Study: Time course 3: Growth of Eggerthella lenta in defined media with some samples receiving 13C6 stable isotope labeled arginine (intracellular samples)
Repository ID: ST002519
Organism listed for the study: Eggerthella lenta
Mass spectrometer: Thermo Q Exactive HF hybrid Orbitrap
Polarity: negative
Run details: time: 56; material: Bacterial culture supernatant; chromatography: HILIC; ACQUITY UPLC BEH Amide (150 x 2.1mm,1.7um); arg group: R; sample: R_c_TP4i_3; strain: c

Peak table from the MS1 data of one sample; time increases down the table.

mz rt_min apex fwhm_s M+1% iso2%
83.9308 7.39 2.4e4 11 - -
275.8881 7.39 1.8e4 13 - -
211.8855 7.39 1.6e4 13 - -
173.9306 7.39 1.4e4 19 - -
236.9294 7.39 1.4e4 34 - -
285.9087 7.40 1.3e5 26 - -
239.9032 7.40 9.2e4 26 - -
192.9114 7.40 4.6e4 29 - -
311.8338 7.40 3.5e4 10 - -
260.9164 7.40 3.5e4 16 - -
256.8466 7.40 3.4e4 12 - -
196.8948 7.40 2.8e4 23 - -
238.8702 7.40 2.2e4 21 - -
338.8594 7.40 2.0e4 5 - -
375.8785 7.40 1.9e4 14 - -
333.8963 7.40 1.4e4 24 - -
78.9591 7.40 1.4e4 11 - -
176.8954 7.40 1.3e4 21 - -
335.8913 7.41 1.5e5 27 - -
118.9268 7.41 1.1e5 32 - -
115.9159 7.41 9.3e4 14 - -
100.9299 7.41 7.1e4 17 - -
294.8311 7.41 6.9e4 25 - -
129.0194 7.41 5.0e4 33 - -
196.9029 7.41 4.5e4 18 - -
128.9286 7.41 3.0e4 21 - -
171.9106 7.41 3.0e4 24 - -
122.9756 7.41 2.4e4 42 - -
134.9227 7.41 2.2e4 32 - -
116.9438 7.41 2.2e4 19 - -
284.8416 7.41 1.7e4 11 - -
334.7980 7.41 1.6e4 11 - -
257.9137 7.41 1.5e4 24 - -
162.9139 7.41 1.3e4 11 - -
339.7965 7.41 1.3e4 6 - -
168.8363 7.41 1.1e4 10 - -
257.8567 7.41 1.1e4 9 - -
235.8203 7.41 1.1e4 8 - -
144.9570 7.43 8.7e4 5 - -
116.9062 7.43 6.0e4 3 - -
100.9376 7.43 5.8e4 21 - -
116.9528 7.43 4.5e4 5 - -
116.8987 7.43 2.0e4 4 - -
178.0511 7.43 1.8e4 67 - -
61.9976 7.43 1.4e4 6 - -
145.9570 7.43 1.1e4 17 - -
115.9444 7.44 1.6e5 5 - -
100.9529 7.44 1.4e5 5 8 -
144.8930 7.44 8.2e4 3 - -
167.8367 7.44 3.9e4 11 - -
338.7956 7.44 1.4e4 15 - -
91.0080 7.44 1.2e4 9 - -
148.9391 7.44 1.1e4 22 - -
286.9093 7.44 1.1e4 12 - -
169.8340 7.45 4.6e4 12 - -
91.0195 7.45 4.2e4 11 - -
171.8315 7.45 2.4e4 11 - -
243.8996 7.45 1.5e4 5 - -
170.8334 7.45 1.4e4 11 - -
225.9061 7.45 1.2e4 12 - -
115.8972 7.48 1.7e5 5 - -
130.0509 7.48 1.6e5 12 - -
134.8654 7.48 6.5e4 14 - -
194.9243 7.48 4.2e4 36 - -
313.8369 7.48 4.2e4 25 - -
116.9956 7.48 2.9e4 9 - -
82.9720 7.48 1.7e4 16 - -
101.9150 7.48 1.4e4 15 - -
236.8707 7.48 1.2e4 18 - -
158.0458 7.48 1.2e4 19 - -
115.9429 7.49 1.5e5 7 - -
100.9516 7.49 1.2e5 7 - -
229.9011 7.49 5.3e4 14 - -
385.8684 7.49 1.2e4 10 - -
310.8421 7.51 1.9e4 26 - -
262.9122 7.51 1.5e4 12 - -
379.8216 7.51 1.5e4 11 - -
197.9097 7.51 1.1e4 6 - -
184.9160 7.52 8.3e4 18 - -
174.9561 7.52 2.8e4 22 - -
328.9042 7.52 2.4e4 14 - -
182.8966 7.52 1.7e4 13 - -
337.7968 7.52 1.5e4 7 - -
105.0194 7.52 1.1e4 10 - -
132.8679 7.53 8.4e4 12 - -
403.8788 7.53 3.7e4 14 - -
240.8710 7.53 2.9e4 20 - -
299.9193 7.53 1.6e4 23 - -
421.8843 7.53 1.2e4 11 - -
201.9062 7.54 4.8e4 22 - -
100.9305 7.54 4.6e4 7 - -
100.9300 7.54 4.5e4 12 - -
353.8965 7.54 2.9e4 14 - -
100.9405 7.54 2.3e4 13 - -
144.9347 7.54 1.6e4 14 - -
185.9113 7.54 1.6e4 11 - -
78.9591 7.54 1.4e4 4 - -
98.9069 7.54 1.3e4 16 - -
170.8710 7.54 1.2e4 14 - -
317.8808 7.54 1.2e4 8 - -
330.8996 7.54 1.1e4 8 - -
239.8714 7.54 1.1e4 4 - -
191.9324 7.54 1.1e4 6 - -
100.9156 7.55 8.6e4 10 - -
144.8924 7.55 7.5e4 8 - -
340.7965 7.55 1.9e4 18 - -
136.9099 7.55 1.8e4 4 - -
115.8984 7.56 1.6e5 9 - -
195.9059 7.56 1.2e5 30 - -
164.9570 7.56 4.9e4 16 - -
99.0089 7.56 3.9e4 74 - -
176.0387 7.56 3.4e4 48 - -
119.9470 7.56 2.8e4 14 - -
234.8723 7.56 2.3e4 12 - -
168.9811 7.56 2.0e4 33 - -
242.8732 7.56 1.7e4 7 - -
258.9160 7.57 6.4e4 16 - -
131.0350 7.57 3.4e4 33 - -
98.9720 7.57 2.3e4 15 - -
104.9538 7.57 2.1e4 21 - -
61.9796 7.57 1.9e4 6 - -
128.0084 7.57 1.6e4 21 - -
144.9775 7.57 1.2e4 12 - -
232.9252 7.57 1.1e4 5 - -
115.9445 7.59 1.2e5 5 - -
172.9579 7.59 1.1e5 5 - -
102.9569 7.59 6.7e4 10 - -
326.9036 7.59 6.5e4 10 - -
218.9636 7.59 5.1e4 5 - -
272.8835 7.59 4.1e4 4 - -
208.9348 7.59 2.3e4 6 - -
332.9224 7.59 2.2e4 4 - -
197.9633 7.59 2.0e4 8 - -
128.0627 7.59 1.9e4 8 - -
264.9346 7.59 1.5e4 10 - -
232.9446 7.59 1.5e4 8 - -
443.8660 7.59 1.4e4 5 - -
183.0824 7.59 1.1e4 8 - -
306.9192 7.60 2.0e4 4 - -
371.9014 7.60 1.7e4 17 - -
303.9139 7.60 1.2e4 10 - -
115.9163 7.61 5.8e4 6 - -
278.0259 7.61 2.3e4 10 - -
342.8732 7.61 2.2e4 6 - -
256.0442 7.61 1.9e4 10 - -
400.9096 7.61 1.6e4 13 - -
254.9267 7.61 1.4e4 3 - -
507.8768 7.61 1.3e4 6 - -
439.8889 7.61 1.2e4 13 - -
112.9992 7.62 4.5e4 25 - -
248.0543 7.62 3.4e4 4 - -
133.0507 7.62 3.2e4 24 - -
320.8910 7.62 2.7e4 6 - -
115.9290 7.62 2.7e4 13 - -
112.9803 7.62 2.3e4 8 - -
316.0415 7.62 2.2e4 5 - -
346.0136 7.62 1.9e4 9 - -
116.0717 7.63 7.1e4 3 - -
116.9449 7.63 1.4e4 9 - -
690.8803 7.66 4.7e4 4 - -
826.8557 7.66 2.9e4 3 - -
164.0353 7.66 1.2e4 28 - -
656.8863 7.67 1.5e5 6 16 -
115.9432 7.67 1.4e5 7 - -
724.8743 7.67 1.1e5 5 15 -
792.8618 7.67 5.9e4 5 - -
117.0386 7.67 3.8e4 69 - -
860.8491 7.67 3.0e4 5 - -
187.0725 7.67 2.0e4 10 - -
622.8927 7.67 2.0e4 4 - -
175.9303 7.67 2.0e4 18 - -
84.9908 7.67 1.5e4 13 - -
520.0040 7.67 1.2e4 6 - -
758.8677 7.68 3.4e4 4 - -
184.0593 7.68 1.6e4 7 - -
216.0990 7.68 1.5e4 10 - -
604.8728 7.68 1.2e4 6 - -
188.0565 7.69 1.4e5 11 13 -
144.9547 7.69 7.3e4 8 - -
100.9142 7.69 7.1e4 5 14 -
215.9970 7.69 7.0e4 5 - -
144.8900 7.69 6.4e4 6 - -
146.0459 7.69 4.5e4 36 - -
172.0073 7.69 4.1e4 6 - -
100.9305 7.69 3.7e4 3 - -
144.9172 7.69 3.5e4 17 - -
114.0197 7.69 1.8e4 45 - -
112.9933 7.69 1.7e4 6 - -
116.2731 7.69 1.3e4 10 - -
260.9942 7.69 1.1e4 6 - -
89.0245 7.70 1.6e5 48 - -
115.8969 7.70 1.1e5 13 - -
100.9519 7.70 8.8e4 8 - -
174.9297 7.70 2.3e4 22 - -
318.9524 7.70 1.5e4 8 - -
115.5700 7.70 1.3e4 13 - -
478.8487 7.71 1.4e4 8 - -
115.9443 7.72 1.1e5 6 - -
91.0193 7.72 6.0e4 12 - -
198.9943 7.72 4.6e4 5 - -
112.9651 7.72 3.9e4 3 - -
181.0719 7.72 2.6e4 5 - -
410.8613 7.72 2.3e4 12 - -
289.9570 7.72 1.6e4 4 - -
468.8971 7.72 1.5e4 12 - -
209.0668 7.72 1.3e4 4 - -
401.9259 7.72 1.1e4 18 - -
92.0255 7.72 1.1e4 17 - -
598.8542 7.72 1.1e4 8 - -
130.0509 7.74 1.7e5 6 - -
129.9364 7.74 1.7e5 23 - -
174.9263 7.74 1.5e5 29 - -
171.9318 7.74 5.7e4 29 - -
175.9247 7.74 3.8e4 18 - -
117.0558 7.74 2.0e4 20 - -
130.9365 7.74 2.0e4 13 - -
147.9470 7.74 1.9e4 11 - -
374.9069 7.74 1.6e4 9 - -
442.8943 7.74 1.3e4 13 - -
202.9347 7.74 1.3e4 4 - -
238.9319 7.75 2.2e4 13 - -
201.9578 7.75 1.5e4 46 - -
265.9509 7.75 1.4e4 7 - -
201.0495 7.75 1.2e4 3 - -
394.8911 7.76 1.5e5 9 9 17
326.9036 7.76 1.2e5 15 - -
223.9087 7.76 1.1e5 28 - -
258.9160 7.76 9.9e4 27 - -
462.8789 7.76 5.1e4 7 - -
530.8663 7.76 2.5e4 6 - -
252.9037 7.76 2.2e4 25 - -
333.9384 7.76 2.0e4 10 - -
126.0309 7.76 1.6e4 68 - -
330.8998 7.76 1.5e4 19 - -
322.9142 7.76 1.5e4 14 - -
142.9818 7.76 1.4e4 46 - -
262.0021 7.76 1.4e4 7 - -
384.8624 7.76 1.4e4 7 - -
259.9866 7.76 1.4e4 7 - -
316.8748 7.76 1.4e4 9 - -
443.8661 7.76 1.3e4 12 - -
392.8959 7.76 1.2e4 9 - -
132.8679 7.77 9.1e4 26 - -
136.8631 7.77 3.1e4 26 - -
137.0357 7.77 1.9e4 64 - -
472.8345 7.77 1.7e4 25 - -
101.9415 7.77 1.6e4 9 - -
101.9809 7.77 1.4e4 22 - -
128.0375 7.77 1.4e4 5 - -
540.8223 7.77 1.3e4 6 - -
411.8815 7.77 1.2e4 24 - -
98.9069 7.78 2.4e4 7 - -
197.9632 7.80 6.1e4 26 - -
134.8652 7.80 6.1e4 26 - -
184.9160 7.80 5.7e4 28 - -
146.9342 7.80 1.5e4 5 - -
264.9347 7.80 1.2e4 15 - -
175.0360 7.81 2.7e4 3 - -
132.0303 7.81 2.2e4 8 - -
189.9317 7.81 1.5e4 28 - -
336.8592 7.81 1.4e4 24 - -
112.0404 7.81 1.3e4 62 - -
324.9085 7.81 1.1e4 10 - -
254.9268 7.82 1.9e4 8 - -
260.9163 7.83 2.6e4 25 - -
236.9530 7.83 1.5e4 12 - -
375.8785 7.83 1.3e4 14 - -
285.9088 7.84 3.6e4 25 - -
175.0184 7.84 3.3e4 4 - -
191.9323 7.84 1.4e4 22 - -
353.8963 7.84 1.1e4 25 - -
113.9890 7.86 2.9e4 23 - -
196.9031 7.87 2.0e4 18 - -
262.9121 7.87 1.2e4 24 - -
338.8596 7.87 1.2e4 22 - -
272.8834 7.87 1.1e4 14 - -
289.8858 7.87 1.1e4 15 - -
408.8238 7.88 2.1e4 23 - -
229.8744 7.88 1.8e4 25 - -
348.8596 7.88 1.1e4 23 - -
164.8976 7.89 1.6e4 27 - -
115.9169 7.92 3.0e4 9 - -
98.9393 7.93 1.4e5 22 - -
312.8365 7.93 5.6e4 20 30 -
200.8590 7.93 3.9e4 16 - -
185.9113 7.93 1.6e4 19 - -
119.9243 7.93 1.4e4 20 - -
388.8422 7.93 1.4e4 22 - -
163.8975 7.94 1.2e5 26 - -
118.9242 7.94 8.0e4 44 - -
165.8945 7.94 4.7e4 26 - -
119.9076 7.94 4.0e4 26 - -
199.9695 7.94 3.6e4 4 - -
116.9049 7.94 3.5e4 13 - -
256.8464 7.94 3.4e4 23 - -
328.9040 7.94 2.9e4 26 - -
192.9114 7.94 2.2e4 43 - -
137.8919 7.94 1.6e4 20 - -
183.9344 7.94 1.5e4 30 - -
212.9109 7.95 2.8e4 20 - -
112.9641 7.95 2.2e4 15 - -
403.8789 7.95 1.7e4 17 - -
116.9334 7.95 1.4e4 22 - -
189.9213 7.95 1.3e4 20 - -
194.9243 7.97 3.2e4 27 - -
90.9336 7.97 2.5e4 27 - -
132.9002 7.98 2.8e4 21 - -
215.8687 7.98 1.4e4 25 - -
170.8709 7.98 1.2e4 23 - -
340.7963 7.98 1.2e4 14 - -
167.8367 7.99 1.8e4 5 - -
199.8512 8.01 3.5e4 21 - -
207.9312 8.01 3.2e4 51 - -
224.9086 8.01 2.1e4 26 - -
178.9033 8.01 2.1e4 27 - -
237.8713 8.01 1.5e4 14 - -
234.8724 8.01 1.4e4 21 - -
195.9059 8.03 5.9e4 47 - -
115.9169 8.03 3.0e4 7 - -
118.9327 8.03 1.9e4 27 - -
206.9060 8.03 1.6e4 25 - -
267.8482 8.03 1.6e4 14 - -
215.1151 8.03 1.2e4 3 - -
160.9356 8.04 6.1e4 48 - -
215.8769 8.04 5.7e4 18 - -
233.9709 8.04 1.9e4 4 - -
144.9179 8.04 1.4e4 4 - -
349.8676 8.04 1.4e4 12 - -
135.8948 8.05 5.3e4 21 - -
239.9032 8.05 2.9e4 25 - -
274.8913 8.05 1.5e4 21 - -
192.9289 8.06 7.3e4 27 - -
115.9441 8.06 7.0e4 4 14 -
91.0200 8.06 5.1e4 4 - -
100.9528 8.06 3.6e4 8 - -
144.9563 8.06 3.5e4 7 - -
116.9512 8.06 3.4e4 24 - -
90.9867 8.06 2.6e4 5 - -
386.8418 8.06 1.9e4 23 - -
197.8900 8.06 1.3e4 20 - -
294.8312 8.07 3.4e4 21 29 -
146.9996 8.07 2.0e4 13 - -
226.9095 8.07 1.6e4 7 - -
209.9192 8.07 1.5e4 7 - -
121.9046 8.07 1.3e4 9 - -
117.0434 8.07 1.2e4 16 - -
136.8917 8.09 1.3e5 21 - -
177.9032 8.09 1.2e5 27 - -
201.9062 8.09 7.7e4 43 - -
335.8913 8.09 6.1e4 25 - -
229.9011 8.09 5.5e4 23 - -
161.9137 8.09 5.3e4 17 - -
180.8997 8.09 4.6e4 25 - -
188.9333 8.09 3.3e4 27 - -
192.9002 8.09 3.2e4 20 - -
196.8948 8.09 2.6e4 16 - -
153.8686 8.09 2.1e4 17 - -
159.9392 8.09 1.9e4 44 - -
113.0074 8.09 1.9e4 33 - -
159.8869 8.09 1.9e4 16 - -
264.8822 8.09 1.8e4 22 - -
155.8658 8.09 1.7e4 17 - -
174.8872 8.09 1.6e4 30 - -
332.8697 8.09 1.4e4 24 - -
217.8542 8.09 1.3e4 17 - -
385.8736 8.09 1.2e4 16 - -
182.8715 8.09 1.1e4 9 - -
130.0509 8.10 1.4e5 11 - -
102.9488 8.10 4.5e4 28 - -
265.8512 8.10 3.0e4 9 - -
174.9562 8.10 2.7e4 15 - -
169.8340 8.10 2.6e4 7 - -
257.8194 8.10 2.6e4 12 - -
367.9069 8.10 1.9e4 25 - -
275.9062 8.10 1.7e4 23 - -
225.8976 8.10 1.7e4 25 - -
182.8967 8.10 1.5e4 15 - -
317.8306 8.10 1.5e4 16 - -
343.8938 8.10 1.3e4 24 - -
162.8392 8.10 1.3e4 9 - -
474.8353 8.10 1.3e4 5 - -
161.8848 8.10 1.2e4 7 - -
240.9111 8.10 1.2e4 17 - -
185.0934 8.10 1.1e4 5 - -
115.8985 8.11 6.6e4 9 - -
207.9187 8.11 4.0e4 23 - -
144.8925 8.11 3.4e4 9 - -
214.8799 8.11 2.6e4 16 - -
243.8994 8.11 2.5e4 8 - -
315.8337 8.11 2.2e4 11 - -
148.9188 8.11 1.9e4 51 - -
187.8611 8.11 1.6e4 15 - -
221.8426 8.11 1.3e4 10 - -
160.8422 8.11 1.2e4 12 - -
161.9356 8.11 1.2e4 20 - -
115.9170 8.14 2.2e4 3 - -
144.9432 8.14 1.7e4 26 - -
171.8315 8.14 1.5e4 12 - -
170.8334 8.14 1.3e4 9 - -
219.8457 8.14 1.3e4 14 - -
